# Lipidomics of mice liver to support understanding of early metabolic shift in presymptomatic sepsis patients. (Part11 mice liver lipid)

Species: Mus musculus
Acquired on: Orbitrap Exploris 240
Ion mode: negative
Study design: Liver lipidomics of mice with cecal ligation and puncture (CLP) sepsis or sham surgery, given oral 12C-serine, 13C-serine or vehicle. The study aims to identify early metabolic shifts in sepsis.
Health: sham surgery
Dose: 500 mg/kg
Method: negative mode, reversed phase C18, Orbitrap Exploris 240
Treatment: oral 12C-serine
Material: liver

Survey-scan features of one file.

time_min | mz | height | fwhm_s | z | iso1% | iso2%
7.86 | 943.558 | 1.1e5 | 13 | - | - | -
7.86 | 920.425 | 8.1e4 | 10 | 1 | 81 | -
7.86 | 927.430 | 7.0e4 | 11 | - | - | -
7.86 | 943.414 | 5.9e4 | 13 | - | - | -
7.86 | 204.940 | 5.6e4 | 9 | - | - | -
7.87 | 883.434 | 1.6e5 | 9 | - | - | -
7.87 | 914.538 | 1.3e5 | 11 | 1 | 40 | -
7.87 | 950.464 | 1.3e5 | 6 | - | - | -
7.87 | 997.421 | 1.2e5 | 6 | - | - | -
7.87 | 854.485 | 1.0e5 | 7 | - | - | -
7.87 | 892.432 | 8.7e4 | 7 | - | - | -
7.87 | 1067.416 | 8.5e4 | 11 | - | - | -
7.87 | 929.433 | 8.4e4 | 10 | - | - | -
7.87 | 860.436 | 6.6e4 | 12 | 1 | 56 | -
7.87 | 1019.501 | 6.5e4 | 13 | - | - | -
7.88 | 884.439 | 1.5e5 | 9 | 1 | 65 | -
7.88 | 239.903 | 1.2e5 | 12 | - | - | -
7.88 | 920.476 | 1.2e5 | 11 | - | - | -
7.88 | 891.465 | 9.4e4 | 11 | - | - | -
7.88 | 241.946 | 7.1e4 | 26 | - | - | -
7.88 | 205.988 | 6.1e4 | 17 | - | - | -
7.88 | 958.441 | 6.0e4 | 11 | - | - | -
7.88 | 983.448 | 5.8e4 | 12 | - | - | -
7.88 | 955.523 | 4.7e4 | 3 | - | - | -
7.90 | 1004.440 | 2.2e5 | 12 | 1 | 66 | -
7.90 | 1036.469 | 5.7e4 | 13 | - | - | -
7.90 | 932.443 | 5.6e4 | 7 | - | - | -
7.90 | 1135.404 | 5.1e4 | 7 | - | - | -
7.91 | 928.426 | 6.9e4 | 9 | - | - | -
7.91 | 514.164 | 6.2e4 | 15 | - | - | -
7.91 | 994.416 | 6.2e4 | 7 | 1 | 61 | -
7.91 | 1073.433 | 5.9e4 | 7 | - | - | -
7.91 | 362.875 | 5.9e4 | 32 | - | - | -
7.91 | 881.441 | 5.3e4 | 8 | - | - | -
7.91 | 1128.380 | 5.3e4 | 7 | - | - | -
7.91 | 865.457 | 5.0e4 | 9 | 1 | 78 | -
7.91 | 811.532 | 4.7e4 | 9 | - | - | -
7.92 | 1066.410 | 1.7e5 | 11 | - | - | -
7.92 | 225.002 | 5.7e4 | 9 | - | - | -
7.92 | 1001.510 | 4.7e4 | 9 | - | - | -
7.93 | 512.166 | 1.5e5 | 38 | - | - | -
7.93 | 260.932 | 5.5e4 | 13 | - | - | -
7.93 | 300.003 | 4.9e4 | 14 | - | - | -
7.94 | 229.874 | 1.6e5 | 14 | - | - | -
7.94 | 209.834 | 7.6e4 | 16 | - | - | -
7.95 | 836.581 | 1.6e5 | 9 | 1 | 57 | -
7.95 | 204.974 | 1.5e5 | 12 | - | - | -
7.95 | 372.901 | 1.1e5 | 11 | - | - | -
7.95 | 300.013 | 8.0e4 | 12 | - | - | -
7.95 | 495.244 | 7.6e4 | 16 | - | - | -
7.95 | 508.876 | 6.9e4 | 9 | - | - | -
7.96 | 607.328 | 2.1e5 | 12 | - | - | -
7.96 | 494.106 | 1.2e5 | 9 | 1 | 34 | 33
7.96 | 543.224 | 8.0e4 | 15 | - | - | -
7.96 | 502.859 | 6.5e4 | 11 | - | - | -
7.96 | 294.885 | 6.0e4 | 13 | - | - | -
7.97 | 440.889 | 1.3e5 | 10 | - | - | -
7.97 | 257.819 | 1.2e5 | 10 | - | - | -
7.97 | 492.109 | 1.2e5 | 12 | - | - | -
7.97 | 255.822 | 1.0e5 | 7 | - | - | -
7.97 | 308.908 | 9.6e4 | 11 | - | - | -
7.97 | 263.889 | 7.4e4 | 8 | - | - | -
7.97 | 274.960 | 7.1e4 | 11 | - | - | -
7.97 | 570.846 | 6.4e4 | 6 | - | - | -
7.97 | 223.840 | 6.3e4 | 12 | - | - | -
7.98 | 261.892 | 1.2e5 | 9 | - | - | -
7.98 | 246.965 | 5.8e4 | 11 | - | - | -
7.98 | 313.968 | 5.2e4 | 6 | - | - | -
7.98 | 535.289 | 5.1e4 | 9 | - | - | -
7.99 | 215.868 | 2.3e5 | 8 | - | - | -
7.99 | 207.837 | 2.0e5 | 9 | - | - | -
7.99 | 205.840 | 1.9e5 | 9 | - | - | -
7.99 | 504.135 | 1.3e5 | 12 | - | - | -
7.99 | 229.920 | 1.3e5 | 7 | - | - | -
7.99 | 310.931 | 8.6e4 | 10 | - | - | -
7.99 | 513.169 | 4.9e4 | 15 | - | - | -
7.99 | 310.905 | 4.6e4 | 12 | - | - | -
8.01 | 217.866 | 1.4e5 | 9 | - | - | -
8.01 | 1161.418 | 7.0e4 | 9 | - | - | -
8.01 | 220.845 | 5.8e4 | 6 | - | - | -
8.02 | 1020.429 | 9.7e4 | 13 | - | - | -
8.02 | 1046.429 | 8.8e4 | 13 | - | - | -
8.02 | 608.330 | 8.1e4 | 10 | - | - | -
8.02 | 892.468 | 6.9e4 | 13 | - | - | -
8.02 | 1009.464 | 6.8e4 | 10 | 1 | 56 | -
8.02 | 1040.411 | 5.1e4 | 7 | - | - | -
8.03 | 968.485 | 2.2e5 | 10 | - | - | -
8.03 | 890.462 | 1.2e5 | 24 | - | - | -
8.03 | 979.450 | 1.1e5 | 12 | - | - | -
8.03 | 835.519 | 1.0e5 | 9 | - | - | -
8.03 | 291.200 | 8.5e4 | 11 | - | - | -
8.03 | 265.148 | 8.1e4 | 18 | - | - | -
8.03 | 1036.408 | 8.1e4 | 12 | 1 | 90 | -
8.03 | 955.447 | 7.7e4 | 12 | - | - | -
8.03 | 954.435 | 7.5e4 | 21 | - | - | -
8.03 | 984.457 | 6.7e4 | 14 | - | - | -
8.03 | 1154.396 | 6.5e4 | 12 | - | - | -
8.03 | 1082.398 | 6.1e4 | 12 | - | - | -
8.03 | 907.456 | 5.8e4 | 10 | - | - | -
8.03 | 838.455 | 5.3e4 | 8 | - | - | -
8.03 | 1022.433 | 5.0e4 | 6 | - | - | -
8.03 | 1153.393 | 4.8e4 | 8 | - | - | -
8.03 | 384.161 | 4.7e4 | 11 | - | - | -
8.04 | 1092.426 | 2.2e5 | 11 | 1 | 50 | 27
8.04 | 899.507 | 1.9e5 | 9 | - | - | -
8.04 | 776.521 | 1.8e5 | 9 | 1 | 46 | -
8.04 | 916.471 | 1.8e5 | 12 | 1 | 57 | -
8.04 | 994.485 | 1.2e5 | 9 | - | - | -
8.04 | 1098.444 | 1.2e5 | 12 | 1 | 61 | -
8.04 | 864.495 | 8.3e4 | 9 | - | - | -
8.04 | 1062.474 | 8.2e4 | 10 | - | - | -
8.04 | 918.451 | 8.1e4 | 7 | - | - | -
8.04 | 920.445 | 7.9e4 | 9 | - | - | -
8.04 | 742.539 | 7.2e4 | 8 | - | - | -
8.04 | 318.937 | 6.4e4 | 53 | - | - | -
8.04 | 1222.382 | 6.0e4 | 10 | - | - | -
8.05 | 421.226 | 2.2e5 | 15 | - | - | -
8.05 | 946.493 | 1.8e5 | 9 | 1 | 55 | -
8.05 | 824.481 | 1.7e5 | 14 | 1 | 50 | 18
8.05 | 377.273 | 1.5e5 | 44 | - | - | -
8.05 | 946.439 | 1.2e5 | 9 | 1 | 41 | -
8.05 | 968.422 | 1.1e5 | 9 | 1 | 64 | -
8.05 | 1047.437 | 9.0e4 | 7 | - | - | -
8.05 | 928.505 | 7.9e4 | 11 | - | - | -
8.05 | 1008.460 | 7.3e4 | 12 | - | - | -
8.05 | 1014.478 | 6.5e4 | 12 | - | - | -
8.05 | 1056.455 | 6.5e4 | 8 | - | - | -
8.05 | 503.140 | 6.1e4 | 13 | - | - | -
8.05 | 941.552 | 5.8e4 | 8 | - | - | -
8.05 | 1098.377 | 5.3e4 | 6 | - | - | -
8.05 | 1014.413 | 5.1e4 | 11 | - | - | -
8.05 | 202.940 | 4.7e4 | 18 | - | - | -
8.06 | 909.450 | 1.4e5 | 10 | - | - | -
8.06 | 1160.414 | 1.3e5 | 9 | - | - | -
8.06 | 906.450 | 8.4e4 | 18 | - | - | -
8.06 | 1021.432 | 7.8e4 | 13 | - | - | -
8.06 | 958.452 | 6.0e4 | 18 | - | - | -
8.06 | 1018.527 | 5.6e4 | 7 | - | - | -
8.06 | 966.488 | 5.6e4 | 7 | - | - | -
8.06 | 985.464 | 4.9e4 | 11 | - | - | -
8.07 | 910.456 | 1.7e5 | 8 | 1 | 59 | -
8.07 | 976.482 | 1.5e5 | 8 | 1 | 55 | -
8.07 | 969.493 | 1.4e5 | 12 | - | - | -
8.07 | 978.440 | 1.3e5 | 12 | - | - | -
8.07 | 951.454 | 1.1e5 | 10 | - | - | -
8.07 | 1023.437 | 1.0e5 | 12 | - | - | -
8.07 | 1114.417 | 7.3e4 | 13 | - | - | -
8.07 | 995.488 | 7.2e4 | 9 | - | - | -
8.07 | 1085.407 | 7.1e4 | 11 | - | - | -
8.07 | 919.454 | 5.9e4 | 9 | - | - | -
8.07 | 956.456 | 5.9e4 | 10 | - | - | -
8.07 | 1019.443 | 5.7e4 | 10 | - | - | -
8.07 | 312.172 | 5.4e4 | 12 | - | - | -
8.07 | 1076.446 | 4.9e4 | 10 | - | - | -
8.08 | 865.590 | 1.9e5 | 10 | - | - | -
8.08 | 952.440 | 1.6e5 | 10 | 1 | 59 | -
8.08 | 940.549 | 1.2e5 | 9 | - | - | -
8.08 | 911.567 | 8.4e4 | 7 | 1 | 52 | -
8.08 | 800.612 | 6.0e4 | 9 | - | - | -
8.08 | 422.230 | 5.9e4 | 22 | - | - | -
8.08 | 326.187 | 5.8e4 | 44 | - | - | -
8.08 | 1015.479 | 4.9e4 | 9 | - | - | -
8.08 | 951.233 | 4.8e4 | 9 | - | - | -
8.09 | 927.502 | 2.5e5 | 9 | - | - | -
8.09 | 955.552 | 1.5e5 | 8 | 1 | 57 | -
8.09 | 827.519 | 1.3e5 | 9 | - | - | -
8.09 | 908.562 | 6.9e4 | 11 | - | - | -
8.09 | 1017.521 | 6.8e4 | 9 | - | - | -
8.09 | 1108.399 | 5.9e4 | 11 | - | - | -
8.09 | 493.362 | 5.2e4 | 12 | - | - | -
8.09 | 1023.539 | 4.8e4 | 6 | - | - | -
8.09 | 995.548 | 4.8e4 | 7 | - | - | -
8.09 | 305.215 | 4.7e4 | 34 | - | - | -
8.10 | 231.932 | 2.0e5 | 42 | - | - | -
8.10 | 927.561 | 7.7e4 | 10 | 1 | 75 | -
8.10 | 1043.418 | 5.9e4 | 19 | - | - | -
8.12 | 787.574 | 8.2e4 | 8 | - | - | -
8.12 | 293.178 | 6.3e4 | 20 | - | - | -
8.12 | 921.566 | 5.2e4 | 23 | - | - | -
8.13 | 866.594 | 1.1e5 | 10 | - | - | -
8.13 | 914.456 | 9.6e4 | 14 | - | - | -
8.13 | 277.184 | 8.9e4 | 13 | - | - | -
8.13 | 1048.429 | 6.7e4 | 20 | - | - | -
8.14 | 796.597 | 1.6e5 | 9 | - | - | -
8.14 | 862.597 | 9.0e4 | 10 | - | - | -
8.14 | 1468.115 | 5.1e4 | 3 | - | - | -
8.15 | 281.950 | 5.6e4 | 11 | - | - | -
8.15 | 970.419 | 5.0e4 | 21 | - | - | -
8.16 | 975.427 | 9.6e4 | 9 | - | - | -
8.16 | 860.438 | 6.5e4 | 12 | - | - | -
8.16 | 835.455 | 6.2e4 | 9 | - | - | -
8.17 | 902.427 | 8.2e4 | 11 | 1 | 61 | -
8.17 | 973.422 | 6.3e4 | 6 | - | - | -
8.17 | 890.534 | 5.7e4 | 4 | - | - | -
8.17 | 977.507 | 5.5e4 | 8 | - | - | -
8.17 | 1043.503 | 5.1e4 | 12 | 1 | 83 | -
8.18 | 1430.023 | 2.2e5 | 6 | 1 | 89 | 36
8.18 | 1498.086 | 1.8e5 | 7 | 1 | 93 | -
8.18 | 920.563 | 1.1e5 | 17 | - | - | -
8.18 | 913.543 | 1.0e5 | 11 | 1 | 55 | -
